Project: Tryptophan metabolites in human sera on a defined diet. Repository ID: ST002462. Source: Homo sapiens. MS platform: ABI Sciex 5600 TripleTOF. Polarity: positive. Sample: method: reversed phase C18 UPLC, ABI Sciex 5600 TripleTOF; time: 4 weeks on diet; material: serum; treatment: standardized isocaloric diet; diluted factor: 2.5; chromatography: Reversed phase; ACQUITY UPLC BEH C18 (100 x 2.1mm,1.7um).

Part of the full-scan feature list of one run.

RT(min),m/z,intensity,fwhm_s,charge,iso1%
1.15,150.072,4.6e3,7,-,-
1.15,280.169,4.5e3,7,-,-
1.15,262.156,4.2e3,7,-,-
1.15,133.043,3.4e3,7,-,-
1.15,130.097,1.9e3,12,1,10
1.19,79.026,8.6e4,9,-,-
1.19,64.001,1.5e4,9,-,-
1.19,81.022,9.7e3,7,-,-
1.19,170.054,3.6e3,7,-,-
1.19,61.014,3.2e3,9,-,-
1.19,185.049,2.4e3,7,-,-
1.19,142.037,2.2e3,7,-,-
1.23,182.099,2.0e4,7,-,-
1.23,137.058,8.1e3,7,-,-
1.23,91.061,1.2e3,12,-,-
1.27,234.007,1.9e3,14,-,-
1.27,291.102,1.7e3,9,-,-
1.31,132.114,8.8e3,16,1,14
1.31,86.103,7.4e3,16,1,12
1.57,130.061,1.7e3,9,1,10
1.61,294.187,1.4e3,18,1,15
1.61,276.174,1.3e3,18,1,17
1.77,86.066,1.7e3,14,-,-
2.00,129.081,1.6e3,11,-,-
2.00,391.330,9.6e2,9,-,-
2.03,54.011,8.0e3,62,-,-
2.03,232.179,1.4e3,14,-,-
2.07,158.977,2.8e3,16,1,15
2.07,209.113,2.2e3,7,1,16
2.07,192.085,1.9e3,9,-,-
2.07,367.189,1.4e3,11,-,-
2.07,162.073,1.4e3,7,-,-
2.07,225.281,9.7e2,9,1,7
2.19,96.968,1.7e3,18,-,-
2.19,187.075,1.4e3,9,-,-
2.19,173.095,1.3e3,11,1,8
2.19,130.978,1.3e3,18,-,-
2.19,262.041,1.2e3,7,-,-
2.19,112.965,9.8e2,18,-,-
2.30,120.091,2.0e4,9,1,17
2.30,166.102,2.0e4,9,1,18
2.30,103.063,2.1e3,9,-,-
2.30,149.073,1.4e3,9,-,-
2.30,131.061,1.1e3,9,-,-
2.49,262.066,1.0e3,9,-,-
2.69,310.162,1.4e3,9,-,-
2.69,328.175,1.2e3,11,-,-
2.72,100.083,7.5e3,7,-,-
2.84,199.048,1.4e3,7,-,-
3.03,188.087,1.4e5,7,-,-
3.03,189.092,3.5e4,7,-,-
3.03,146.073,1.0e4,7,-,-
3.07,217.126,4.6e3,7,1,14
3.07,195.141,1.5e3,11,-,-
3.18,231.107,8.3e3,7,-,-
3.18,157.098,1.8e3,7,-,-
3.26,245.088,2.2e3,7,-,-
3.26,246.195,1.6e3,16,-,-
3.26,137.072,1.1e3,9,-,-
3.34,157.098,4.7e3,7,-,-
3.41,352.352,1.8e3,7,1,34
3.41,79.026,9.9e2,51,-,-
3.45,130.978,2.1e3,28,-,-
3.45,112.965,1.6e3,21,-,-
3.64,472.740,7.1e3,11,-,-
3.64,186.076,9.7e2,16,-,-
3.76,261.160,9.3e3,14,-,-
3.76,239.174,4.4e3,14,-,-
3.76,284.238,2.7e3,9,-,-
3.84,298.219,6.5e3,7,-,-
3.84,199.116,1.8e3,9,-,-
3.95,312.200,5.3e3,7,-,-
3.95,290.125,4.1e3,7,-,-
3.95,284.166,1.8e3,7,-,-
3.95,305.095,9.6e2,7,-,-
4.03,263.167,1.1e3,11,-,-
4.10,169.102,1.4e4,9,1,16
4.10,151.089,8.4e3,14,-,-
4.10,123.091,7.3e3,12,-,-
4.10,187.115,4.5e3,9,-,-
4.10,258.046,2.9e3,9,-,-
4.10,95.093,1.8e3,9,-,-
4.10,141.104,1.5e3,9,-,-
4.10,105.078,1.0e3,9,-,-
4.14,173.097,9.6e2,9,-,-
4.33,305.191,4.3e4,7,-,-
4.33,283.206,2.8e4,7,-,-
4.33,328.270,1.3e4,9,-,-
4.33,156.116,3.7e3,9,-,-
4.33,139.088,1.8e3,9,-,-
4.33,128.118,1.2e3,14,-,-
4.37,158.976,2.0e3,55,-,-
4.37,96.968,2.0e3,55,-,-
4.37,352.351,1.1e3,12,-,-
4.41,319.172,1.3e4,7,-,-
4.41,160.147,1.0e3,14,-,-
4.45,297.187,8.5e3,7,-,-
4.45,197.149,1.6e3,14,-,-
4.53,142.135,1.3e3,9,-,-
4.56,175.061,2.2e3,9,-,-
4.56,191.110,1.5e3,11,-,-
4.56,103.047,9.7e2,11,-,-
4.60,180.117,1.1e3,14,-,-
4.68,211.115,1.3e3,12,-,-
4.68,153.105,1.1e3,9,-,-
4.68,213.134,9.9e2,11,-,-
4.76,257.128,1.6e3,7,-,-
4.79,327.237,1.1e5,7,1,28
4.79,349.222,1.0e5,7,-,-
4.79,217.129,3.6e3,7,1,12
4.79,183.096,2.7e3,9,-,-
4.91,265.147,4.6e3,7,-,-
4.91,130.061,1.0e3,9,-,-
4.95,363.203,1.0e5,9,1,23
4.95,341.219,8.2e4,9,1,21
4.95,358.248,4.9e4,9,1,17
4.99,209.100,3.3e3,7,-,-
4.99,169.102,1.5e3,7,-,-
5.10,377.185,3.9e4,9,-,-
5.10,355.200,2.4e4,7,1,21
5.10,372.229,2.3e4,9,1,21
5.10,400.264,6.5e3,9,-,-
5.10,187.115,4.5e3,7,-,-
5.10,227.113,2.7e3,9,-,-
5.14,120.091,3.3e3,9,-,-
5.18,195.100,6.3e3,9,-,-
5.25,371.269,7.9e4,7,1,34
5.25,393.253,7.0e4,7,1,39
5.25,388.298,5.3e4,7,1,26
5.25,416.333,1.8e4,7,-,-
5.25,187.115,3.3e3,9,-,-
5.37,407.235,5.4e4,7,-,-
5.37,385.251,5.3e4,7,-,-
5.37,177.129,1.0e3,11,-,-
5.41,123.091,2.3e3,12,1,11
5.41,169.102,2.1e3,12,-,-
5.41,258.046,1.3e3,9,-,-
5.41,95.092,1.1e3,9,-,-
5.41,271.145,1.1e3,14,-,-
5.41,289.194,1.1e3,11,-,-
5.41,141.104,9.8e2,11,-,-
5.52,421.217,1.9e4,7,-,-
5.56,170.134,3.7e4,7,-,-
5.56,227.152,2.4e4,16,1,13
5.56,210.132,1.6e4,7,-,-
5.56,285.162,1.6e4,9,1,13
5.56,245.164,6.8e3,14,-,-
5.56,152.121,5.3e3,7,-,-
5.56,142.136,5.2e3,7,-,-
5.56,316.096,3.8e3,16,-,-
5.56,153.105,3.4e3,9,-,-
5.56,135.092,2.1e3,7,-,-
5.56,169.102,2.0e3,9,-,-
5.56,125.107,2.0e3,11,-,-
5.60,290.193,2.1e3,16,-,-
5.64,415.302,6.5e4,7,-,-
5.64,437.286,6.2e4,7,1,28
5.64,432.331,4.7e4,7,-,-
5.67,211.166,1.4e3,9,-,-
5.75,429.282,6.9e4,7,-,-
5.90,333.226,1.5e3,9,1,11
5.98,459.332,7.3e4,9,-,-
6.06,194.135,2.5e4,7,1,11
6.06,172.150,2.5e4,7,1,11
6.06,155.121,2.0e4,7,1,11
6.06,109.110,1.0e4,7,-,-
6.06,212.148,2.7e3,9,-,-
6.06,137.109,1.1e3,9,-,-
6.06,67.058,1.0e3,14,-,-
6.10,495.300,2.4e4,7,-,-
6.10,473.316,2.0e4,7,-,-
6.10,197.137,1.6e3,16,-,-
6.10,117.944,1.2e3,18,-,-
6.17,201.132,7.8e3,9,1,17
6.17,241.130,6.1e3,9,-,-
6.25,286.233,6.4e3,7,-,-
6.33,201.132,4.3e3,9,-,-
6.33,241.130,4.0e3,7,-,-
6.44,197.137,3.5e3,9,-,-
6.44,255.147,2.5e3,11,-,-
6.44,285.161,2.1e3,14,-,-
6.44,352.350,1.4e3,11,-,-
6.52,241.130,3.8e3,7,1,27
6.59,296.185,3.8e3,7,-,-
6.71,239.117,3.9e3,12,-,-
6.71,299.179,2.7e3,7,-,-
6.75,153.038,1.4e3,9,-,-
6.75,175.051,1.1e3,9,-,-
6.75,347.243,9.6e2,16,1,20
6.79,223.117,1.6e3,7,-,-
6.86,184.151,1.1e3,11,-,-
7.17,301.150,1.8e3,14,-,-
7.17,391.274,1.1e3,14,1,40
7.17,133.096,1.1e3,9,-,-
7.17,302.139,1.0e3,11,-,-
7.40,195.119,2.4e3,9,-,-
7.44,171.118,6.8e3,7,-,-
7.44,313.197,6.6e3,12,-,-
7.44,125.107,5.6e3,7,-,-
7.44,211.116,5.2e3,7,-,-
7.44,169.102,2.5e3,9,-,-
7.44,187.115,2.1e3,14,-,-
7.44,97.109,2.0e3,7,-,-
7.44,157.100,1.2e3,7,-,-
7.44,271.183,1.2e3,14,-,-
7.44,311.182,1.1e3,12,-,-
7.48,299.179,3.3e3,11,-,-
7.48,259.181,1.4e3,23,-,-
7.51,255.148,3.0e4,9,1,14
7.51,215.150,2.2e4,11,1,14
7.51,233.163,5.4e3,7,1,13
7.51,129.066,3.1e3,7,-,-
7.51,327.113,2.2e3,9,-,-
7.51,101.067,1.4e3,11,-,-
7.51,197.136,1.4e3,9,1,13
7.51,111.053,1.1e3,7,-,-
7.51,271.119,9.9e2,9,-,-
7.55,310.235,3.8e3,14,-,-
7.59,435.307,1.1e3,18,-,-
7.63,313.197,2.3e4,7,1,21
7.63,273.200,2.2e4,7,1,25
7.63,317.225,1.3e4,7,1,24
7.63,186.167,5.9e3,9,1,12
7.63,208.152,3.3e3,9,1,12
7.63,169.138,3.0e3,9,1,11
7.63,301.153,1.5e3,9,-,-
7.67,255.187,1.1e4,7,1,30
7.67,169.103,2.4e3,9,-,-
7.67,187.115,2.2e3,7,-,-
7.71,152.031,3.6e3,7,-,-
7.71,195.119,1.5e3,7,-,-
7.82,299.180,7.2e3,9,-,-
7.82,259.182,4.9e3,11,1,21
7.82,158.976,2.0e3,30,-,-
7.82,300.180,1.7e3,30,-,-
7.82,391.330,1.0e3,11,-,-
7.82,122.107,9.9e2,14,-,-
7.86,341.282,6.8e3,7,-,-
7.90,139.124,1.2e3,9,-,-
7.97,334.187,1.2e3,12,-,-
8.05,195.119,1.3e3,11,1,14
8.17,198.169,1.3e4,9,-,-
8.17,238.167,6.3e3,9,-,-
8.17,216.182,3.1e3,9,-,-
8.24,237.135,1.9e3,9,-,-
8.24,197.136,1.7e3,14,-,-
8.32,299.173,1.2e3,12,-,-
8.36,139.124,3.0e3,7,-,-
8.40,224.186,3.4e3,9,-,-
8.40,184.188,1.7e3,14,-,-
8.40,112.965,1.1e3,53,-,-
8.40,278.203,1.0e3,9,-,-
8.43,333.183,4.9e3,7,-,-
8.43,325.285,3.1e3,11,1,26
8.43,365.282,2.5e3,9,1,20
8.59,287.217,4.2e3,9,-,-
8.66,229.166,1.5e5,9,-,-
8.66,269.164,1.2e5,9,1,18
8.66,230.170,6.8e4,9,-,-
8.66,247.180,1.7e4,9,1,10
8.66,171.118,1.7e4,9,1,8
8.66,125.107,7.6e3,9,-,-
8.66,300.099,6.1e3,9,-,-
8.66,211.154,3.0e3,9,1,12
8.66,97.108,2.2e3,9,-,-
8.66,273.199,1.5e3,21,-,-
8.66,153.105,1.1e3,9,-,-
8.66,266.157,1.0e3,12,-,-
8.70,234.171,1.3e3,12,-,-
8.70,212.185,1.0e3,12,-,-
8.74,127.123,9.8e2,11,-,-
8.78,185.136,1.0e3,7,-,-
8.82,229.167,1.0e5,7,1,19
8.82,269.164,9.3e4,7,1,15
8.82,171.118,8.2e3,7,-,-
8.82,300.099,7.7e3,7,1,19
8.82,125.107,4.1e3,7,-,-
8.82,291.150,1.5e3,7,-,-
8.82,303.108,1.5e3,7,-,-
8.82,97.108,1.1e3,7,-,-
8.93,314.267,2.6e3,9,1,35
9.01,96.968,1.8e3,32,-,-
9.01,158.976,1.7e3,32,-,-
9.01,273.198,9.9e2,9,-,-
9.05,200.185,1.0e4,9,1,15
9.05,222.170,9.9e3,11,1,16
9.05,183.156,4.7e3,9,1,16
9.05,165.143,1.4e3,9,1,18
9.05,240.182,1.2e3,11,-,-
9.05,147.130,9.7e2,9,1,16
9.20,301.234,1.1e3,11,-,-
9.20,341.232,1.0e3,21,-,-
9.32,194.173,4.3e3,7,-,-
9.32,295.184,2.9e3,7,-,-
9.32,231.203,2.0e3,7,-,-
9.32,273.198,1.1e3,12,-,-
9.35,212.186,2.5e4,7,-,-
9.35,252.184,1.3e4,7,-,-
9.35,230.199,7.0e3,7,-,-
9.39,369.318,1.2e3,9,-,-
9.43,223.117,7.5e3,7,1,18
9.43,201.132,2.8e3,7,-,-
9.58,301.234,5.1e3,18,-,-
9.58,341.232,3.7e3,11,-,-
9.58,292.221,1.2e3,14,1,25
9.66,283.182,5.1e4,7,-,-
9.66,243.185,3.4e4,7,1,15
9.66,261.197,1.6e4,7,-,-
9.66,157.101,4.0e3,7,-,-
9.66,225.172,1.5e3,14,-,-
9.66,355.147,1.1e3,16,-,-
9.74,327.213,3.6e4,9,1,19
9.74,287.216,2.8e4,9,1,19
9.74,54.012,1.3e4,55,-,-
9.74,229.167,3.1e3,9,-,-
9.74,328.285,3.0e3,9,1,32
9.74,350.291,2.8e3,9,-,-
9.74,358.146,1.9e3,16,1,21
9.74,68.016,1.1e3,39,-,-
9.78,347.268,1.3e4,11,-,-
9.78,349.272,9.7e2,14,-,-
9.85,329.220,1.2e3,18,-,-
9.89,244.188,2.3e3,16,-,-
10.01,243.184,1.4e4,18,-,-
10.01,283.182,1.3e4,16,-,-
10.01,185.135,4.8e3,14,1,11
10.01,125.107,2.5e3,16,-,-
10.08,130.978,1.1e3,18,-,-
10.16,353.320,1.6e3,9,-,-
10.16,393.317,1.4e3,9,-,-
10.16,112.965,1.2e3,14,-,-
10.20,383.335,5.6e3,16,-,-
10.20,340.212,1.3e3,16,-,-
10.20,423.333,1.3e3,9,-,-
10.27,295.184,1.2e3,12,-,-
10.31,327.214,1.1e3,9,-,-
10.39,237.134,5.8e3,9,-,-
10.39,215.150,3.4e3,9,-,-
10.43,214.202,2.1e4,9,1,14
10.43,236.187,1.8e4,9,1,14
10.43,197.173,5.1e3,11,1,16
10.43,179.160,2.1e3,11,-,-
10.43,254.199,1.9e3,11,-,-
10.43,161.147,1.2e3,11,-,-
10.47,226.204,2.7e4,7,-,-
10.47,266.201,1.2e4,7,-,-
10.47,359.276,1.4e3,9,-,-
10.58,315.252,3.0e3,9,-,-
10.58,96.968,1.6e3,18,-,-
10.58,158.976,1.4e3,18,-,-
10.62,361.288,4.3e3,14,1,25
10.62,355.250,3.2e3,9,-,-
10.70,341.232,5.9e3,9,1,18
10.70,301.234,2.1e3,9,-,-
10.70,339.302,2.1e3,14,-,-
10.73,427.244,4.9e3,9,1,21
10.73,369.232,3.0e3,14,-,-
10.73,387.247,2.2e3,7,1,20
10.77,342.304,3.8e3,9,1,21
10.81,297.200,1.2e5,9,1,27
10.81,257.202,9.5e4,9,-,-
10.81,275.216,7.4e4,9,-,-
10.81,258.206,3.7e4,9,-,-
10.81,171.118,1.6e4,9,-,-
10.81,239.190,7.3e3,11,1,13
10.81,328.134,6.2e3,9,-,-
10.81,320.280,6.1e3,11,-,-
10.81,125.107,2.6e3,9,-,-
10.81,221.177,2.1e3,9,-,-
10.81,319.186,1.7e3,11,-,-
10.93,181.103,1.8e4,9,-,-
10.93,223.120,1.6e4,9,-,-
10.93,407.335,1.9e3,14,1,24
11.00,246.179,3.7e3,12,-,-
11.00,341.231,2.2e3,16,-,-
11.00,215.150,1.6e3,9,-,-
11.00,279.188,1.2e3,18,-,-
11.00,367.337,1.1e3,14,-,-
11.04,258.206,2.1e3,16,-,-
11.04,298.204,2.0e3,18,-,-
11.04,455.279,1.9e3,9,-,-
11.04,397.268,1.0e3,9,-,-
11.12,381.279,3.4e3,5,-,-
11.12,324.214,3.2e3,18,1,22
11.16,283.183,5.1e3,14,1,22
11.16,243.185,3.2e3,16,-,-
11.16,158.976,1.3e3,32,1,9
11.16,229.167,1.1e3,21,-,-
11.19,297.200,1.4e4,9,-,-
11.19,257.202,1.3e4,9,-,-
11.19,262.205,3.8e3,9,-,-
11.19,240.221,2.1e3,9,-,-
11.27,213.170,1.1e3,14,-,-
11.31,96.968,1.3e3,34,-,-
11.35,397.229,2.3e3,14,-,-
11.35,407.334,1.7e3,14,1,27
11.35,448.357,1.3e3,9,-,-
11.39,367.338,1.3e3,9,-,-
11.39,414.348,1.1e3,9,-,-
11.39,432.360,9.9e2,11,-,-
